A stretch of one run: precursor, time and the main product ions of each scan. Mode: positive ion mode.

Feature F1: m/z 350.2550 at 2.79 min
main peaks, > 20 % | 87.0621; 115.0583; 115.0923; 171.1181
other peaks, ≤ 20 % | 56.0490; 59.0307; 83.0837; 89.0400; 143.0912

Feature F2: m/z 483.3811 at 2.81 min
main peaks, > 20 % | 59.0618; 483.3756
other peaks, ≤ 20 % | 267.0592

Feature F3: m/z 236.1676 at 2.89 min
main peaks, > 20 % | 56.0492; 74.0569; 87.0620; 116.9650; 117.0746
other peaks, ≤ 20 % | 74.0885; 81.0388; 87.0947; 95.0582; 157.0840; 177.0466; 185.8734; 198.0643

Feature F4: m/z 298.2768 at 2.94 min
main peaks, > 20 % | 56.9125; 85.0982; 97.0936; 127.8333; 186.1794; 186.2034; 215.9187; 240.1098; 248.2500; 250.0011; 262.8205; 263.8831; 269.2827; 273.1588

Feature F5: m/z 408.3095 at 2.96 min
main peaks, > 20 % | 81.0192; 94.0280; 150.0919; 164.1034; 178.1206; 206.1491; 250.1749
other peaks, ≤ 20 % | 80.9474; 85.1022; 94.0591; 108.0314; 109.0510; 136.0679; 181.0814; 221.1758; 250.2204; 263.7435; 405.2431

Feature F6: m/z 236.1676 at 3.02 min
main peaks, > 20 % | 56.0529; 116.0893; 162.0888; 177.0484; 188.1903; 198.1944; 219.1734; 221.9219
other peaks, ≤ 20 % | 43.0162; 43.0494; 76.0715; 152.9424; 177.0762; 208.8167; 213.9067

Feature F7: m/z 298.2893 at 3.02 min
main peaks, > 20 % | 43.0525; 53.0665; 57.0684; 71.0826; 101.8614; 102.0929; 116.1110; 158.1584; 168.1114; 208.0650; 213.0717; 230.1949

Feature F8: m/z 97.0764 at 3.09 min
main peaks, > 20 % | 56.0487; 81.0476; 97.0776
other peaks, ≤ 20 % | 42.0301; 42.0489; 62.0952; 89.1106

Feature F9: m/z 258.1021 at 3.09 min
main peaks, > 20 % | 93.0526; 106.0631; 240.0868
other peaks, ≤ 20 % | 58.0648; 72.0831; 106.1190; 112.0805; 133.0095; 141.1413; 146.0417; 146.0975; 206.7848; 213.1678; 213.2010; 247.0322; 256.3244

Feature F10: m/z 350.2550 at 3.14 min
main peaks, > 20 % | 87.0607; 115.0930; 117.0747; 171.1201
other peaks, ≤ 20 % | 51.0620; 56.0450; 59.0310; 72.0874; 87.0946; 89.0416; 103.0517; 115.0609; 143.0490; 143.0905; 159.8672; 170.1265; 224.0952; 303.2469

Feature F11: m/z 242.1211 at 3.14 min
main peaks, > 20 % | 106.0665
other peaks, ≤ 20 % | 91.0579; 93.0578; 168.0459

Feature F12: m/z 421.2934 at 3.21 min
main peaks, > 20 % | 421.2990
other peaks, ≤ 20 % | 43.0691; 79.9411; 83.0465; 139.0342; 240.0476; 241.1149; 241.8932; 256.2234; 264.8923; 336.1937; 339.3132; 398.4353; 405.8526

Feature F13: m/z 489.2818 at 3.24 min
main peaks, > 20 % | 90.9790; 421.2945
other peaks, ≤ 20 % | 89.0573; 91.1032; 97.0997; 321.9511; 421.3946

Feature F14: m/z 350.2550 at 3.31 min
main peaks, > 20 % | 59.0574; 87.0649; 115.0522; 115.0901; 171.1216
other peaks, ≤ 20 % | 57.0717; 59.0803; 73.9710; 115.1192; 128.1451; 142.9770; 170.9676; 235.0566; 291.9212

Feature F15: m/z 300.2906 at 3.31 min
main peaks, > 20 % | 106.0644; 167.9933; 180.8697; 252.0788; 282.1319
other peaks, ≤ 20 % | 77.0052; 89.0618; 93.0703; 106.1433; 147.0267; 149.1433; 246.9669; 252.1213; 257.0970; 274.3233; 278.7557; 283.9193

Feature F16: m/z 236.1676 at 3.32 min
main peaks, > 20 % | 59.0309; 74.0605; 87.0571; 89.0514; 116.9684
other peaks, ≤ 20 % | 47.9586; 59.9594; 75.0223; 95.8935; 110.9182; 150.8189

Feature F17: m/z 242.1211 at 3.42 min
main peaks, > 20 % | 106.0661
other peaks, ≤ 20 % | 93.0587; 106.1060; 150.0382; 168.0405; 186.0475; 196.0710; 242.1175

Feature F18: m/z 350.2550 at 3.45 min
main peaks, > 20 % | 59.0300; 87.0623; 89.0405; 115.0554; 115.0938; 143.0908
other peaks, ≤ 20 % | 59.0510; 116.0083; 117.0760; 156.9022; 171.1195; 199.8089; 284.0123; 320.2875

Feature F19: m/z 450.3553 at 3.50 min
main peaks, > 20 % | 59.0609; 60.0811; 149.0223
other peaks, ≤ 20 % | 60.0604; 420.1154

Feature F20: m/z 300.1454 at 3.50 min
main peaks, > 20 % | 106.0631; 300.1468
other peaks, ≤ 20 % | 45.0355; 71.0903; 80.0478; 80.9463; 93.0562; 94.1293; 97.0615; 108.0665; 270.1012; 282.1297

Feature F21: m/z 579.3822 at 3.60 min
main peaks, > 20 % | 57.0707; 75.1005; 104.1024; 184.0701; 459.2922; 579.3801
other peaks, ≤ 20 % | 68.9258; 124.9945; 184.1176; 261.1577; 261.1920; 267.1496; 292.2740; 333.7646; 359.0419; 374.8302; 374.9320; 435.3556

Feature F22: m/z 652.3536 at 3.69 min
main peaks, > 20 % | 215.1327; 453.1271; 509.1844; 621.3193
other peaks, ≤ 20 % | 151.1167; 223.0419; 277.2160; 279.1179; 335.1708; 510.2445; 521.6930; 523.6050; 565.2458; 622.7987

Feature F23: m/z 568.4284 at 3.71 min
main peaks, > 20 % | 109.0678; 119.0887; 133.0935; 143.0865; 145.1031; 156.0914; 157.1091; 159.1140; 169.0973; 171.1218; 175.1511; 183.1129; 213.1217; 253.1990; 276.0348; 476.3675; 484.3602; 509.2289

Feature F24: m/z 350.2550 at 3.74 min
main peaks, > 20 % | 87.0627; 103.0646; 115.0900; 117.0711; 143.0892; 157.0970
other peaks, ≤ 20 % | 45.0320; 47.0608; 56.0523; 59.0326; 87.0277; 101.0629; 115.0551; 115.1358; 116.0827; 171.1152; 256.9315; 276.9205

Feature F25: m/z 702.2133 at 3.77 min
main peaks, > 20 % | 59.0484; 223.0634; 281.0510; 341.0184; 355.0686; 371.1017; 429.0932
other peaks, ≤ 20 % | 59.0746; 89.0562; 147.0723; 149.0333; 157.0822; 221.0852; 267.0005; 297.0766; 341.0702; 356.0677; 430.0832

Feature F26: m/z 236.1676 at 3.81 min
main peaks, > 20 % | 56.0507; 59.0354; 75.0426; 87.0646; 103.0499; 104.0716; 115.0584; 115.0910; 120.0851
other peaks, ≤ 20 % | 56.0790; 59.0776; 104.1028; 121.1310; 196.9707; 211.7532; 229.9852

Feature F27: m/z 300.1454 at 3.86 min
main peaks, > 20 % | 93.0567; 106.0657; 300.1421
other peaks, ≤ 20 % | 44.0474; 59.0591; 69.0715; 87.0619; 89.0611; 107.0621; 108.0768; 109.1163; 137.0065; 151.9940; 162.0721; 210.0425; 238.0632; 282.1230

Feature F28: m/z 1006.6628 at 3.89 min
main peaks, > 20 % | 599.3160; 653.2558; 709.3209; 747.3751; 765.3870; 766.3726; 821.4493; 1006.6600
other peaks, ≤ 20 % | 219.1727; 259.1668; 487.2019; 543.2551; 635.2508; 636.2203; 655.3941; 675.3537; 691.3105; 803.4504

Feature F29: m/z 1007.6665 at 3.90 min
main peaks, > 20 % | 259.1645; 487.2040; 599.3268; 635.2437; 653.2612; 654.2538; 691.3229; 709.3168; 710.3159; 747.3740; 765.3843; 765.4506; 766.3911; 803.4395; 804.4296; 821.4481; 822.4493; 1007.6723

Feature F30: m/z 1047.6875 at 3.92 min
main peaks, > 20 % | 59.0614; 59.0805
other peaks, ≤ 20 % | 100.0434; 265.2472; 284.0158; 287.0538; 406.9875; 455.1611; 530.6513; 567.5098; 639.5530; 649.9565; 663.7959; 676.5078; 698.3163; 743.8556; 830.6573; 1011.3829

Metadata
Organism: Mus musculus
Sample: method: Q-TOF positive mode, MS/MS, CSH column
Study: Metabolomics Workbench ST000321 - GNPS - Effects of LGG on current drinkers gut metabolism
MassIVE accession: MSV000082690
